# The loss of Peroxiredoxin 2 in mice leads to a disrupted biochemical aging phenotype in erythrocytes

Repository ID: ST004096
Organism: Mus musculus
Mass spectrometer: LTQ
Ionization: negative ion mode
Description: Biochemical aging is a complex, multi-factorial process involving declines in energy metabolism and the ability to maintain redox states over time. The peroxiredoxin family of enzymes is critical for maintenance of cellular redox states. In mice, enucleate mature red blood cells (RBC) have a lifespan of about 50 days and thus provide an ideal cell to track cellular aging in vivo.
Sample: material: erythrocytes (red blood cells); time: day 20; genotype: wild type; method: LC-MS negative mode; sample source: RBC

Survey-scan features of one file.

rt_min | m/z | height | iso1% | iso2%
5.63 | 816.4 | 5.1e3 | - | -
5.64 | 598.2 | 1.2e4 | - | -
5.64 | 519.6 | 9.2e3 | - | -
5.64 | 468.8 | 9.1e3 | - | -
5.64 | 838.5 | 8.0e3 | 74 | -
5.64 | 782.5 | 7.5e3 | - | -
5.64 | 428.2 | 6.5e3 | - | -
5.64 | 194.2 | 4.7e3 | - | -
5.64 | 802.5 | 4.2e3 | - | -
5.64 | 545.3 | 3.0e3 | - | -
5.64 | 264.6 | 2.8e3 | - | -
5.64 | 470.1 | 1.2e4 | - | -
5.64 | 415.4 | 1.1e4 | - | -
5.64 | 723.1 | 1.1e4 | - | -
5.64 | 632.5 | 1.1e4 | - | -
5.64 | 888.5 | 1.0e4 | - | -
5.64 | 413.4 | 7.7e3 | - | -
5.64 | 471.7 | 7.7e3 | - | -
5.64 | 271.4 | 7.5e3 | - | -
5.64 | 396.5 | 4.3e3 | - | -
5.65 | 155.2 | 1.1e4 | - | -
5.65 | 399.1 | 1.0e4 | - | -
5.65 | 343.3 | 8.1e3 | - | -
5.65 | 429.3 | 7.8e3 | - | -
5.65 | 408.4 | 7.4e3 | - | -
5.65 | 267.3 | 6.2e3 | - | -
5.65 | 393.8 | 5.3e3 | - | -
5.65 | 728.8 | 5.1e3 | - | -
5.65 | 624.8 | 4.4e3 | - | -
5.65 | 387.6 | 3.7e3 | - | -
5.65 | 616.4 | 2.4e3 | - | -
5.66 | 810.2 | 8.7e3 | - | -
5.66 | 690.6 | 7.5e3 | - | -
5.66 | 890.1 | 7.4e3 | - | -
5.66 | 630.2 | 6.7e3 | - | -
5.66 | 570.6 | 5.4e3 | - | -
5.66 | 287.4 | 5.2e3 | - | -
5.66 | 449.3 | 5.0e3 | - | -
5.66 | 176.1 | 4.2e3 | - | -
5.66 | 263.3 | 4.0e3 | - | -
